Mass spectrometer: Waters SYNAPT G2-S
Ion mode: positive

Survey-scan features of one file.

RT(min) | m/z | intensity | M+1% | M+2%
4.18 | 155.973 | 2.0e2 | - | -
4.18 | 163.038 | 2.0e2 | - | -
4.18 | 256.890 | 7.6e1 | - | -
4.20 | 161.096 | 2.0e2 | - | -
4.20 | 217.859 | 2.0e2 | - | -
4.20 | 177.957 | 1.4e2 | - | -
4.20 | 98.955 | 9.1e1 | - | -
4.20 | 138.958 | 8.4e1 | - | -
4.20 | 131.929 | 3.2e2 | - | -
4.20 | 213.886 | 2.1e2 | - | -
4.20 | 142.964 | 1.6e2 | - | -
4.20 | 217.855 | 1.5e2 | - | -
4.20 | 142.960 | 2.2e2 | - | -
4.20 | 122.060 | 1.8e2 | - | -
4.20 | 307.857 | 1.7e2 | - | -
4.20 | 169.905 | 1.5e2 | - | -
4.20 | 247.892 | 1.4e2 | - | -
4.21 | 413.264 | 1.4e2 | - | -
4.22 | 182.961 | 3.4e2 | - | -
4.22 | 184.885 | 2.4e2 | - | -
4.22 | 152.055 | 2.1e2 | - | -
4.22 | 140.959 | 1.4e2 | - | -
4.22 | 111.092 | 1.3e2 | - | -
4.22 | 191.934 | 2.6e2 | - | -
4.22 | 150.914 | 1.6e2 | - | -
4.22 | 429.238 | 1.5e2 | - | -
4.22 | 110.009 | 1.0e2 | - | -
4.23 | 184.922 | 1.5e2 | - | -
4.23 | 101.964 | 1.2e2 | - | -
4.23 | 152.903 | 1.1e2 | - | -
4.23 | 136.921 | 1.1e2 | - | -
4.23 | 74.937 | 1.0e2 | - | -
4.23 | 112.050 | 1.3e2 | - | -
4.23 | 624.131 | 1.2e2 | - | -
4.23 | 295.839 | 9.5e1 | - | -
4.23 | 78.984 | 8.9e1 | - | -
4.23 | 140.994 | 8.8e1 | - | -
4.23 | 138.952 | 8.0e1 | - | -
4.24 | 112.967 | 1.5e2 | - | -
4.24 | 92.967 | 8.8e1 | - | -
4.25 | 208.943 | 4.2e2 | - | -
4.25 | 213.887 | 2.9e2 | - | -
4.25 | 137.963 | 2.9e2 | - | -
4.25 | 236.936 | 2.4e2 | - | -
4.25 | 114.971 | 1.7e2 | - | -
4.25 | 103.955 | 1.6e2 | - | -
4.25 | 295.833 | 1.6e2 | - | -
4.25 | 348.884 | 9.2e1 | - | -
4.27 | 223.904 | 2.5e2 | - | -
4.27 | 184.924 | 2.0e2 | - | -
4.27 | 293.849 | 1.1e2 | - | -
4.27 | 217.103 | 5.8e2 | - | -
4.27 | 175.918 | 2.4e2 | - | -
4.27 | 392.811 | 2.3e2 | - | -
4.27 | 201.883 | 2.2e2 | - | -
4.27 | 124.956 | 2.1e2 | - | -
4.27 | 262.857 | 1.7e2 | - | -
4.27 | 151.922 | 1.7e2 | - | -
4.28 | 186.956 | 2.0e2 | - | -
4.28 | 139.981 | 1.5e2 | - | -
4.29 | 114.965 | 2.8e2 | - | -
4.29 | 624.630 | 2.3e2 | - | -
4.29 | 181.984 | 2.1e2 | - | -
4.29 | 193.907 | 1.6e2 | - | -
4.30 | 111.967 | 3.0e2 | - | -
4.30 | 183.111 | 1.5e2 | - | -
4.31 | 302.819 | 2.5e2 | - | -
4.31 | 168.952 | 2.0e2 | - | -
4.31 | 141.934 | 1.6e2 | - | -
4.31 | 98.969 | 1.6e2 | - | -
4.31 | 260.934 | 1.5e2 | - | -
4.31 | 135.992 | 1.4e2 | - | -
4.31 | 363.785 | 8.6e1 | - | -
4.31 | 104.008 | 4.2e2 | - | -
4.31 | 241.883 | 3.2e2 | - | -
4.31 | 236.938 | 3.1e2 | - | -
4.31 | 101.964 | 1.7e2 | - | -
4.31 | 130.007 | 1.6e2 | - | -
4.31 | 197.127 | 1.6e2 | - | -
4.31 | 197.901 | 1.6e2 | - | -
4.31 | 280.868 | 9.4e1 | - | -
4.32 | 143.959 | 3.8e2 | - | -
4.32 | 275.886 | 3.3e2 | - | -
4.32 | 125.986 | 2.1e2 | - | -
4.32 | 177.957 | 1.5e2 | - | -
4.33 | 171.148 | 3.6e2 | - | -
4.33 | 95.973 | 2.8e2 | - | -
4.33 | 98.984 | 1.7e2 | - | -
4.33 | 110.960 | 1.2e2 | - | -
4.34 | 191.939 | 5.5e2 | - | -
4.34 | 246.860 | 4.3e2 | - | -
4.34 | 186.921 | 2.2e2 | - | -
4.34 | 166.959 | 1.7e2 | - | -
4.34 | 210.111 | 1.2e2 | - | -
4.34 | 161.095 | 1.2e2 | - | -
4.34 | 134.941 | 1.1e2 | - | -
4.34 | 105.032 | 8.9e1 | - | -
4.35 | 138.963 | 2.5e2 | - | -
4.35 | 145.929 | 2.3e2 | - | -
4.35 | 179.989 | 2.0e2 | - | -
